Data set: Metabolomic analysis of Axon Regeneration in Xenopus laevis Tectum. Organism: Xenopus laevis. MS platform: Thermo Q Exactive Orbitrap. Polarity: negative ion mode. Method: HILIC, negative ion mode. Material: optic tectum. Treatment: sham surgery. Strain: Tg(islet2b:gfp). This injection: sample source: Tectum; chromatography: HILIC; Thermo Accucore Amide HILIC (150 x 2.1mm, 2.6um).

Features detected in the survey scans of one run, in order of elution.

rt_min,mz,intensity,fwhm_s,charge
0.95,205.8393,7.3e4,13,-
0.95,207.8364,7.0e4,15,-
0.95,239.7604,6.8e4,15,-
0.95,876.7133,5.1e4,16,-
0.95,162.8357,5.0e4,24,-
0.95,182.8788,4.6e4,20,-
0.95,118.9316,4.5e4,10,-
0.95,251.7995,4.3e4,6,-
0.95,404.1615,4.1e4,18,-
0.95,218.8519,3.8e4,29,-
0.95,94.9239,3.6e4,27,-
0.95,225.0338,3.4e4,26,-
0.95,163.8385,3.3e4,23,-
0.97,297.1532,6.2e5,17,-
0.97,220.8140,2.8e5,9,-
0.97,114.9330,2.5e5,22,-
0.97,82.9529,2.2e5,20,-
0.97,484.2645,2.2e5,14,-
0.97,383.1900,1.8e5,15,1
0.97,427.1586,1.6e5,15,1
0.97,423.2231,1.4e5,21,-
0.97,232.8253,1.4e5,13,-
0.97,259.9632,1.4e5,12,-
0.97,157.8619,1.3e5,15,-
0.97,423.2336,9.4e4,18,-
0.97,195.8160,9.2e4,12,-
0.97,327.1804,8.6e4,17,-
0.97,237.8170,8.3e4,12,-
0.97,222.8112,8.1e4,7,-
0.97,799.5591,7.9e4,26,-
0.97,199.8098,7.4e4,8,-
0.97,399.2842,6.5e4,13,-
0.97,271.7862,6.4e4,20,-
0.97,256.8221,6.0e4,29,-
0.97,144.9254,5.4e4,10,-
0.97,247.9328,5.3e4,18,-
0.97,160.8383,5.2e4,14,-
0.97,180.8414,5.0e4,20,-
0.97,275.8244,4.5e4,17,-
0.97,178.0438,4.5e4,29,-
0.97,411.0942,4.3e4,12,-
0.97,211.0972,4.3e4,10,-
0.97,260.8161,4.3e4,7,-
0.97,796.4799,4.2e4,21,-
0.97,356.1620,4.2e4,12,-
0.97,890.7294,4.2e4,9,-
0.97,294.8314,4.1e4,14,-
0.97,343.2282,4.0e4,5,-
0.97,346.9207,3.7e4,13,-
0.97,279.7674,3.6e4,19,-
0.97,259.7725,3.4e4,12,-
0.97,763.5145,3.4e4,16,-
0.99,801.5752,2.3e5,25,-
0.99,211.0179,2.2e5,34,-
0.99,363.2102,1.8e5,15,-
0.99,210.0595,1.3e5,14,-
0.99,773.5435,1.1e5,13,1
0.99,309.1017,1.0e5,22,-
0.99,792.5493,7.0e4,12,-
0.99,295.1553,5.3e4,12,-
0.99,365.2069,4.7e4,19,-
0.99,226.9783,4.4e4,13,-
0.99,829.6058,4.1e4,20,-
0.99,417.2110,3.7e4,22,-
1.00,158.9382,3.2e5,7,-
1.00,189.8609,5.6e4,18,-
1.00,232.9317,5.5e4,21,-
1.00,126.9040,4.6e4,28,-
1.00,380.8815,3.8e4,16,-
1.00,347.2231,3.6e4,15,-
1.02,132.9225,6.8e5,7,-
1.02,295.7363,6.8e5,7,-
1.02,339.2332,6.7e5,20,1
1.02,157.9001,5.4e5,9,-
1.02,398.2810,4.8e5,15,-
1.02,160.8410,4.8e5,16,-
1.02,171.8299,4.4e5,10,-
1.02,162.8381,4.0e5,22,-
1.02,169.8345,3.8e5,12,-
1.02,594.3227,3.6e5,10,1
1.02,236.8168,3.5e5,7,-
1.02,138.8891,3.1e5,8,-
1.02,212.9789,3.1e5,30,-
1.02,212.9105,3.0e5,9,-
1.02,355.1586,3.0e5,9,-
1.02,139.0010,2.6e5,9,-
1.02,218.8169,2.5e5,19,-
1.02,403.1586,2.5e5,10,-
1.02,253.7940,2.4e5,7,-
1.02,191.0000,2.4e5,16,-
1.02,293.1762,2.3e5,15,1
1.02,381.1743,2.3e5,15,-
1.02,179.0278,2.2e5,12,-
1.02,498.2803,2.0e5,18,1
1.02,164.0040,1.9e5,15,-
1.02,68.9945,1.7e5,29,-
1.02,168.9887,1.5e5,15,-
1.02,154.8679,1.5e5,15,-
1.02,118.9258,1.4e5,40,-
1.02,298.1566,1.3e5,13,-
